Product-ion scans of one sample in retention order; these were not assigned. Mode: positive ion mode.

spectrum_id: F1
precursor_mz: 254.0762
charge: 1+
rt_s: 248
mass	rel_int
254.0760	100
133.0647	71
231.0605	54
236.0663	7
243.0537	6
136.9176	4
135.0049	4
61.9534	3

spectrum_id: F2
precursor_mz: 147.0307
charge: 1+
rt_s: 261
mass	rel_int
124.0148	100
123.9643	73
142.0259	20
122.0193	16
84.9596	15
97.0075	10
64.9276	7
88.9522	6
92.0182	4
102.9703	4
147.0309	4
105.9541	4
83.0494	4
123.0225	3
119.0852	3
129.0547	3
91.0538	3

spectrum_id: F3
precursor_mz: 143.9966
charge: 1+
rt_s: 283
mass	rel_int
79.0180	100
88.0232	79
121.9661	43
84.9598	39
122.0192	26
56.9652	16
70.0128	12
102.9703	11
62.9294	7
120.9808	6
97.0285	5
103.9555	4
120.0237	3
81.0144	3
97.0075	3

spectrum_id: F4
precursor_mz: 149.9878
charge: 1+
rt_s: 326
mass	rel_int
87.0041	100
122.0193	52
67.9352	44
126.9720	37
105.0332	33
113.9633	27
144.9826	24
86.0065	22
131.9744	17
96.0093	17
128.0193	16
99.0031	15
140.9512	15
86.0256	8
100.0242	7
140.0298	7
146.9742	6
91.0543	5

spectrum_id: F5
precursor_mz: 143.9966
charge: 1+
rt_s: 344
mass	rel_int
79.0180	100
88.0231	79
121.9661	41
84.9597	23
56.9652	17
122.0191	11
70.0128	11
62.9294	7
102.9702	6
97.0284	5
120.9808	4
59.0495	3
103.9555	3
81.0144	3

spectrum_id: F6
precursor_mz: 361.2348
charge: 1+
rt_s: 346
mass	rel_int
361.2346	100
163.0753	19
185.0818	7
222.9771	5
250.9339	4
148.9349	4
152.9542	4

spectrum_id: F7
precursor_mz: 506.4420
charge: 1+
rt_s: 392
mass	rel_int
506.4413	100
102.0913	20
146.1172	5
105.3132	5
87.5627	5
86.4900	5
65.2951	4

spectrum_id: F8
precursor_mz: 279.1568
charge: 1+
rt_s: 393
mass	rel_int
149.0233	100
57.0703	26
80.9480	17
204.0442	5
90.9772	2
198.1371	2

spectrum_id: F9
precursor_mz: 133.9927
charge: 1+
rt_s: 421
mass	rel_int
90.0006	100
99.0059	95
91.0004	30
98.0072	28
89.0019	27
100.0056	27
119.9570	24
101.0110	14
117.9594	10
121.9568	7
108.0114	7
102.0104	6
120.9653	6
110.0156	5
118.9598	3

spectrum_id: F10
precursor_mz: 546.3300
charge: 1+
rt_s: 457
mass	rel_int
375.1719	100
319.1095	52
431.2340	48
57.0704	30
263.0452	10
487.2992	7
376.1717	7
488.2951	6
264.2286	5
114.8391	5
59.9800	4

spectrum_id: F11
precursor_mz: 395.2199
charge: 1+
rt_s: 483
mass	rel_int
331.1777	100
189.0054	75
174.9898	65
349.1890	58
173.0110	53
177.0054	37
116.9720	30
313.1663	27
203.0211	27
185.0104	24
181.0522	19
116.9843	19
158.9949	18
131.0000	17
367.1989	16
199.0271	16
191.0211	16
145.0159	15

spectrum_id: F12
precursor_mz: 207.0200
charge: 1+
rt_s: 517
mass	rel_int
115.9640	100
133.9745	42
184.0013	15
156.9904	7
116.9721	7
165.1133	7
165.9906	7
84.9596	3
142.9753	3
166.0976	3
148.0867	2
124.0867	2
155.9747	2

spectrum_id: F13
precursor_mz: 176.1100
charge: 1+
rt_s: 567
mass	rel_int
136.0862	100
135.0914	76
107.9659	72
158.0710	59
100.0835	52
161.0947	51
134.0714	47
64.0009	43
136.0755	43
60.0690	40
50.0671	33

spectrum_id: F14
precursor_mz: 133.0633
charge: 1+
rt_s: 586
mass	rel_int
89.0019	100
98.0072	92
133.0633	35
117.9593	24
99.0059	19
86.0966	15
92.0368	8
90.0007	8
107.0126	6
65.0263	5
97.0093	5
64.9277	5
62.9293	5
93.0448	4
88.0042	4
116.8641	4
50.0160	3
78.8727	3

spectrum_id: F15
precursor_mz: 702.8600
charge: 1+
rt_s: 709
mass	rel_int
226.9513	100
158.9642	57
90.9766	56
695.6815	6
510.3420	5
60.9709	4
59.0383	4

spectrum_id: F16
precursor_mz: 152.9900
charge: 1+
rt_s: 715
mass	rel_int
88.0042	100
89.0019	70
97.0095	66
98.0071	49
111.9682	24
115.9639	23
100.0140	19
111.0200	17
133.9744	15
101.0111	15
117.9593	14
129.9788	13
70.9420	13
112.0177	12
138.9799	10
112.9665	10
71.9404	9
135.9700	9

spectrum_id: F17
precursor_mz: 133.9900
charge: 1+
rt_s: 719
mass	rel_int
90.0007	100
99.0060	84
91.0004	30
89.0020	30
98.0072	27
100.0057	24
119.9572	23
101.0109	15
84.9597	11
121.9661	11
117.9594	10
123.9644	8
108.0112	8
102.0096	7
121.9566	6
64.9276	6
120.9572	6
120.9663	5

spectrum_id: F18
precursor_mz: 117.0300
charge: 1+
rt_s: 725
mass	rel_int
113.9636	100
87.0040	43
94.0118	34
67.9351	17
72.9373	12
70.0654	10
111.9682	9
90.9476	7
96.0092	7
103.0170	6
56.9652	6
59.0733	5
74.9379	5
76.9331	4
58.0655	3
92.9481	3
114.9660	3
56.0499	3

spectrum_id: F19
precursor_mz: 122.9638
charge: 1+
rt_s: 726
mass	rel_int
79.0179	100
88.0231	40
56.9652	35
70.0128	16

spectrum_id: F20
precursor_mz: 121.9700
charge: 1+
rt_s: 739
mass	rel_int
79.0180	100
88.0232	81
56.9653	32
121.9661	14
70.0128	11
62.9294	9
97.0284	4
97.0076	3
107.0728	2

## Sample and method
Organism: Homo sapiens
Mass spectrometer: Q Exactive
Preparation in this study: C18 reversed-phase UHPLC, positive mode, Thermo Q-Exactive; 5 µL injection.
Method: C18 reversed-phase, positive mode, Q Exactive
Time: waking
Study: SEED - - part 1 Jan 2018
Accession: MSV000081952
